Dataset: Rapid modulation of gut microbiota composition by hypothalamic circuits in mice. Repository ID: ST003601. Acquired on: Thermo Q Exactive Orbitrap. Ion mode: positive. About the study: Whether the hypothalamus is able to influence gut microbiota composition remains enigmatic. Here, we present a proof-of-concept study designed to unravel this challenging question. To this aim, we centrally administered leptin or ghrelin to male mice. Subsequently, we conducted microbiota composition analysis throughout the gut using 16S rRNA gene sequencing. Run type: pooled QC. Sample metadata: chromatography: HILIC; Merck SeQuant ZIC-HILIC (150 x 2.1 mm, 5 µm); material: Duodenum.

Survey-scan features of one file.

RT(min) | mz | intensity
12.28 | 114.0334 | 1.6e5
12.28 | 114.0980 | 1.2e5
12.28 | 90.0520 | 9.7e4
12.28 | 420.2082 | 8.6e4
12.28 | 134.0712 | 3.4e4
12.34 | 79.9898 | 1.1e6
12.34 | 204.0978 | 4.9e5
12.34 | 407.2651 | 1.0e5
12.34 | 73.0842 | 3.6e4
12.39 | 114.0620 | 5.4e5
12.39 | 319.1609 | 4.1e5
12.39 | 437.1336 | 2.1e5
12.39 | 152.0221 | 1.6e5
12.39 | 148.9934 | 9.4e4
12.39 | 344.2276 | 8.7e4
12.39 | 209.9460 | 7.6e4
12.39 | 388.2536 | 7.4e4
12.39 | 175.9542 | 6.8e4
12.39 | 425.2499 | 6.6e4
12.39 | 243.9414 | 5.2e4
12.39 | 786.5985 | 4.8e4
12.39 | 195.1128 | 3.3e4
12.45 | 74.0965 | 1.4e6
12.45 | 146.0812 | 1.3e6
12.45 | 141.1134 | 1.3e6
12.45 | 62.0603 | 1.2e6
12.45 | 138.0913 | 8.5e5
12.45 | 115.0632 | 8.4e5
12.45 | 170.0924 | 6.8e5
12.45 | 121.0648 | 5.1e5
12.45 | 126.0550 | 4.4e5
12.45 | 61.0287 | 3.4e5
12.45 | 107.9669 | 3.2e5
12.45 | 76.0758 | 2.7e5
12.45 | 203.1390 | 2.6e5
12.45 | 205.0819 | 2.6e5
12.45 | 177.1020 | 2.5e5
12.45 | 189.1233 | 2.4e5
12.45 | 75.0634 | 2.2e5
12.45 | 89.0709 | 1.8e5
12.45 | 75.0571 | 1.6e5
12.45 | 110.0595 | 1.5e5
12.45 | 173.0921 | 1.5e5
12.45 | 144.0807 | 1.4e5
12.45 | 131.1179 | 1.2e5
12.45 | 229.1546 | 1.2e5
12.45 | 161.1073 | 1.2e5
12.45 | 152.0818 | 1.1e5
12.45 | 140.0818 | 1.1e5
12.45 | 121.0841 | 1.1e5
12.45 | 98.0601 | 1.1e5
12.45 | 121.0761 | 1.0e5
12.45 | 103.0865 | 1.0e5
12.45 | 142.0612 | 9.7e4
12.45 | 155.0814 | 9.0e4
12.45 | 758.5681 | 7.8e4
12.45 | 149.0743 | 7.8e4
12.45 | 228.1957 | 7.7e4
12.45 | 210.1124 | 7.4e4
12.45 | 125.1074 | 7.2e4
12.45 | 222.1487 | 6.6e4
12.45 | 140.0706 | 6.3e4
12.45 | 127.0503 | 6.2e4
12.45 | 123.0996 | 6.2e4
12.45 | 181.0971 | 6.1e4
12.45 | 183.1128 | 5.8e4
12.45 | 78.0460 | 5.8e4
12.45 | 126.0914 | 5.6e4
12.45 | 154.0862 | 5.6e4
12.45 | 149.0711 | 5.5e4
12.45 | 143.1179 | 5.3e4
12.45 | 182.0924 | 5.3e4
12.45 | 256.1752 | 5.2e4
12.45 | 227.1388 | 5.1e4
12.45 | 185.0921 | 5.0e4
12.45 | 89.1073 | 4.9e4
12.45 | 199.1077 | 4.8e4
12.45 | 141.9583 | 4.7e4
12.45 | 202.1801 | 4.7e4
12.45 | 103.0543 | 3.9e4
12.45 | 228.1342 | 3.8e4
12.50 | 177.0869 | 1.5e6
12.50 | 83.0803 | 1.8e5
12.50 | 247.1650 | 1.7e5
12.50 | 160.0756 | 1.6e5
12.50 | 84.0444 | 1.6e5
12.50 | 291.1631 | 1.3e5
12.50 | 306.1292 | 1.0e5
12.50 | 155.1178 | 1.0e5
12.50 | 230.1134 | 9.2e4
12.50 | 153.0657 | 9.1e4
12.50 | 114.0740 | 9.0e4
12.50 | 180.1019 | 8.8e4
12.50 | 75.0553 | 8.8e4
12.50 | 142.0862 | 8.0e4
12.50 | 181.0719 | 7.8e4
12.50 | 101.0710 | 6.5e4
12.50 | 152.0585 | 6.3e4
12.50 | 213.1233 | 5.5e4
12.50 | 302.0632 | 5.5e4
12.50 | 123.9408 | 4.7e4
12.50 | 171.1127 | 4.3e4
12.50 | 136.0427 | 4.2e4
12.50 | 476.3061 | 4.1e4
12.50 | 127.0615 | 3.5e4
12.50 | 184.1080 | 3.3e4
12.55 | 640.4391 | 3.6e5
12.55 | 522.2031 | 2.5e5
12.55 | 333.1401 | 1.5e5
12.55 | 204.0867 | 1.4e5
12.55 | 132.0967 | 9.2e4
12.55 | 180.0870 | 9.0e4
12.55 | 186.0761 | 4.4e4
12.55 | 142.0975 | 4.2e4
12.61 | 74.0601 | 1.4e6
12.61 | 67.0418 | 4.2e5
12.61 | 401.2868 | 2.8e5
12.61 | 90.0580 | 1.5e5
12.61 | 93.0448 | 9.8e4
12.61 | 114.0554 | 9.3e4
12.61 | 147.1127 | 7.9e4
12.61 | 118.0906 | 5.4e4
12.66 | 123.0553 | 9.9e5
12.66 | 113.0709 | 2.7e5
12.66 | 81.0472 | 1.4e5
12.66 | 179.1035 | 7.0e4
12.66 | 134.1061 | 6.9e4
12.66 | 86.0236 | 5.5e4
12.66 | 305.1451 | 4.9e4
12.66 | 120.0905 | 4.3e4
12.66 | 130.0611 | 4.2e4
12.66 | 759.5715 | 3.9e4
12.66 | 146.0600 | 3.8e4
12.66 | 156.1019 | 3.5e4
12.66 | 158.0924 | 3.4e4
12.71 | 498.3398 | 4.0e5
12.71 | 129.1022 | 3.2e5
12.77 | 242.1150 | 1.5e6
12.77 | 79.9898 | 1.1e6
12.77 | 453.2818 | 8.7e5
12.77 | 122.0812 | 5.7e5
12.77 | 248.1238 | 3.2e5
12.77 | 146.0923 | 3.0e5
12.77 | 249.6734 | 1.7e5
12.77 | 110.0596 | 1.2e5
12.77 | 254.0187 | 8.9e4
12.77 | 470.3335 | 8.3e4
12.77 | 93.0651 | 5.7e4
12.77 | 199.1805 | 4.0e4
12.77 | 174.1125 | 3.9e4
12.77 | 390.2997 | 3.3e4
12.77 | 90.0783 | 2.5e4
12.82 | 234.1083 | 3.9e5
12.82 | 276.1187 | 2.0e5
12.82 | 113.1074 | 1.1e5
12.82 | 167.0816 | 5.2e4
12.82 | 196.0969 | 4.4e4
12.82 | 458.3325 | 3.7e4
12.82 | 114.0799 | 3.5e4
12.88 | 522.2029 | 3.7e5
12.88 | 148.0968 | 3.1e5
12.88 | 114.0728 | 1.1e5
12.93 | 227.1250 | 7.9e5
12.93 | 177.0870 | 6.3e5
12.93 | 133.0970 | 1.7e5
12.93 | 527.1583 | 1.7e5
12.93 | 114.0999 | 1.6e5
12.93 | 292.2267 | 5.9e4
12.93 | 208.1330 | 4.9e4
12.93 | 228.1340 | 4.8e4
12.93 | 171.0764 | 4.7e4
12.93 | 90.0942 | 3.8e4
12.93 | 118.0653 | 3.7e4
12.93 | 239.1487 | 3.7e4
12.98 | 218.1135 | 1.1e6
12.98 | 141.1135 | 9.8e5
12.98 | 207.0975 | 7.9e5
12.98 | 169.0971 | 7.7e5
12.98 | 114.0704 | 5.6e5
12.98 | 142.9481 | 2.9e5
12.98 | 700.4601 | 2.5e5
12.98 | 152.0706 | 2.0e5
12.98 | 114.0340 | 1.9e5
12.98 | 252.1441 | 1.5e5
12.98 | 153.0658 | 8.6e4
12.98 | 208.1193 | 6.5e4
12.98 | 335.1556 | 3.3e4
12.98 | 134.0712 | 3.2e4
13.04 | 133.0608 | 8.3e5
13.04 | 242.1150 | 7.3e5
13.04 | 266.1596 | 4.7e5
13.04 | 350.7336 | 3.6e5
13.04 | 358.2082 | 2.4e5
13.04 | 439.2661 | 1.7e5
13.04 | 278.1346 | 9.1e4
13.04 | 421.2555 | 6.4e4
13.04 | 240.9248 | 5.0e4
13.04 | 174.1237 | 3.7e4
13.09 | 158.9220 | 5.8e4
13.09 | 81.0483 | 5.1e4
13.09 | 184.1081 | 3.2e4
13.14 | 235.0923 | 8.8e4
13.14 | 415.1933 | 5.9e4
13.14 | 114.0809 | 4.3e4
13.14 | 132.0032 | 3.3e4
13.20 | 67.0418 | 4.1e5
13.20 | 248.1239 | 3.8e5
13.20 | 204.0979 | 2.6e5
13.20 | 373.2807 | 2.3e5
13.20 | 430.3022 | 1.2e5
13.20 | 127.0325 | 8.9e4
13.20 | 148.9934 | 8.8e4
13.20 | 387.2712 | 8.6e4
13.20 | 319.1245 | 7.3e4
13.20 | 469.2765 | 6.6e4
13.20 | 368.2287 | 6.4e4
13.20 | 227.9256 | 6.2e4
13.20 | 164.9301 | 6.1e4
13.20 | 234.9564 | 5.9e4
13.20 | 262.9067 | 5.5e4
13.20 | 183.9747 | 5.4e4
13.20 | 271.0744 | 3.3e4
13.25 | 183.9886 | 3.8e4
13.25 | 199.9753 | 3.5e4
13.31 | 141.1134 | 9.1e5
13.31 | 123.0553 | 7.4e5
13.31 | 60.0810 | 2.6e5
13.31 | 375.2233 | 1.0e5
13.31 | 434.7803 | 5.8e4
13.31 | 380.3265 | 5.5e4
13.31 | 224.1131 | 5.3e4
13.31 | 310.3100 | 4.5e4
13.31 | 171.1128 | 4.4e4
13.31 | 138.0662 | 3.8e4
13.31 | 638.5703 | 3.0e4
13.31 | 175.9543 | 2.9e4
13.36 | 114.0622 | 4.8e5
13.36 | 114.0753 | 6.3e4
13.36 | 190.1437 | 5.6e4
13.36 | 223.9882 | 4.0e4
13.41 | 67.0418 | 5.1e5
13.41 | 86.0712 | 3.5e5
13.41 | 98.9828 | 2.5e5
13.41 | 102.0662 | 8.3e4
13.41 | 81.0642 | 6.3e4
13.41 | 140.0106 | 6.3e4
13.41 | 115.0726 | 6.1e4
13.41 | 172.1080 | 5.4e4
13.41 | 174.1276 | 4.5e4
13.41 | 146.0964 | 4.1e4
13.47 | 259.1076 | 1.4e6
13.47 | 184.0732 | 1.3e6
13.47 | 64.5264 | 1.2e6
13.47 | 104.1070 | 9.6e5
13.47 | 84.0574 | 6.4e5
13.47 | 89.0709 | 1.4e5
13.47 | 166.0264 | 1.4e5
13.47 | 443.5883 | 1.2e5
13.47 | 352.2960 | 1.1e5
13.47 | 102.1278 | 5.7e4
13.47 | 202.1549 | 5.1e4
13.47 | 173.1285 | 4.7e4
13.52 | 258.1284 | 7.6e5
13.52 | 308.0903 | 6.5e5
13.52 | 371.1687 | 4.4e5
13.52 | 382.2264 | 3.8e5
13.52 | 131.0814 | 2.6e5
13.52 | 117.0658 | 2.2e5
13.52 | 168.0767 | 1.7e5
13.52 | 387.2965 | 1.6e5
13.52 | 221.0181 | 1.6e5
13.52 | 282.2789 | 8.4e4
13.52 | 358.0346 | 8.3e4
13.52 | 186.0873 | 5.4e4
13.52 | 406.2948 | 5.4e4
13.52 | 126.1025 | 5.3e4
13.52 | 210.1236 | 5.1e4
13.52 | 166.0724 | 4.6e4
13.52 | 150.1278 | 4.3e4
13.57 | 62.0603 | 8.8e5
13.57 | 266.1595 | 3.8e5
13.57 | 83.0404 | 2.6e5
13.57 | 376.2955 | 1.9e5
13.57 | 515.3545 | 1.7e5
13.57 | 300.2013 | 7.1e4
13.57 | 166.0805 | 7.0e4
13.57 | 159.1128 | 6.7e4
13.57 | 400.2952 | 6.4e4
13.57 | 81.0252 | 5.7e4
13.57 | 95.0240 | 3.5e4
13.63 | 163.0713 | 4.1e5
13.63 | 138.1025 | 4.0e5
13.63 | 114.0343 | 1.4e5
13.63 | 305.1451 | 6.5e4
13.68 | 269.1605 | 8.9e5
13.68 | 387.2709 | 3.3e5
13.68 | 83.0811 | 1.6e5
13.68 | 608.0887 | 1.4e5
13.68 | 129.1046 | 6.8e4
13.68 | 451.2657 | 3.3e4
13.68 | 147.0845 | 3.0e4
13.73 | 132.0768 | 1.5e6
13.73 | 141.1134 | 9.0e5
13.73 | 275.1346 | 6.8e5
13.73 | 138.0581 | 1.7e5
13.73 | 456.3178 | 1.6e5
13.73 | 542.0679 | 1.1e5
13.73 | 630.0710 | 9.2e4
13.73 | 81.0415 | 7.5e4
13.73 | 182.0924 | 6.3e4
13.73 | 176.1029 | 4.4e4
13.73 | 233.1065 | 3.8e4
13.73 | 154.9901 | 3.6e4
13.73 | 158.0925 | 3.4e4
13.73 | 321.1400 | 3.3e4
13.73 | 169.1335 | 3.1e4
13.79 | 74.0601 | 8.9e5
13.79 | 136.0618 | 8.7e5
13.79 | 261.1190 | 4.0e5
13.79 | 437.2504 | 3.5e5
13.79 | 114.0713 | 3.4e5
13.79 | 220.0927 | 2.5e5
13.79 | 283.1009 | 2.1e5
13.79 | 372.2237 | 1.6e5
13.79 | 204.0867 | 1.2e5
13.79 | 324.0586 | 7.7e4
13.79 | 430.3018 | 6.7e4
13.79 | 613.3427 | 4.8e4
13.79 | 110.0563 | 4.0e4
13.79 | 300.2893 | 3.9e4
13.79 | 149.0710 | 3.3e4
13.84 | 132.0964 | 6.3e4
13.84 | 123.0994 | 5.4e4
13.84 | 219.1289 | 4.9e4
13.89 | 67.0418 | 4.8e5
13.89 | 374.1818 | 1.7e5
13.89 | 142.9480 | 1.7e5
13.89 | 131.1203 | 4.9e4
13.89 | 416.2860 | 3.9e4
13.89 | 419.2402 | 3.8e4
13.89 | 115.0502 | 3.6e4
13.89 | 183.9746 | 3.2e4
13.89 | 83.0497 | 3.1e4
13.95 | 144.9821 | 1.2e6
13.95 | 193.0819 | 1.1e6
13.95 | 141.1134 | 8.4e5
13.95 | 234.1083 | 7.3e5
13.95 | 79.0291 | 5.7e5
13.95 | 66.0340 | 2.7e5
13.95 | 173.0784 | 1.4e5
13.95 | 348.0700 | 1.0e5
13.95 | 560.3187 | 9.9e4
13.95 | 294.1293 | 9.3e4
13.95 | 209.9459 | 7.7e4
13.95 | 357.3554 | 7.3e4
13.95 | 152.0220 | 6.5e4
13.95 | 345.2492 | 6.4e4
13.95 | 377.3239 | 6.1e4
13.95 | 111.0918 | 5.5e4
13.95 | 228.1284 | 5.4e4
13.95 | 380.3267 | 5.4e4
13.95 | 97.0760 | 5.3e4
13.95 | 239.1488 | 4.1e4
13.95 | 294.2272 | 3.9e4
13.95 | 158.0812 | 3.3e4
13.95 | 132.1124 | 2.8e4
13.95 | 132.0032 | 2.8e4
14.00 | 303.1449 | 2.6e5
14.00 | 245.1858 | 1.9e5
14.00 | 387.2710 | 1.5e5
14.00 | 340.1976 | 1.3e5
14.00 | 411.2344 | 3.8e4
14.00 | 217.1046 | 3.5e4
14.00 | 214.1185 | 3.1e4
14.05 | 72.0809 | 1.0e6
14.05 | 132.1065 | 1.8e5
14.05 | 132.0972 | 1.7e5
14.05 | 425.2504 | 1.4e5
14.05 | 75.0571 | 4.4e4
14.05 | 87.0553 | 4.2e4
14.10 | 359.2649 | 3.3e5
14.16 | 123.0553 | 6.4e5
14.16 | 136.0482 | 4.9e5
14.16 | 114.0629 | 3.7e5
14.16 | 220.0927 | 2.7e5
14.16 | 460.3126 | 2.3e5
14.16 | 456.2926 | 1.5e5
14.16 | 142.0264 | 1.2e5
14.16 | 231.1701 | 9.8e4
14.16 | 123.9408 | 8.7e4
14.16 | 391.2364 | 8.3e4
14.16 | 228.6499 | 6.0e4
14.16 | 192.9444 | 5.6e4
14.16 | 234.9564 | 4.4e4
14.16 | 137.1073 | 3.5e4
14.16 | 150.0913 | 3.3e4
14.16 | 404.1921 | 3.1e4
14.16 | 82.9449 | 3.0e4
14.16 | 611.5422 | 2.7e4
14.16 | 438.3210 | 2.6e4
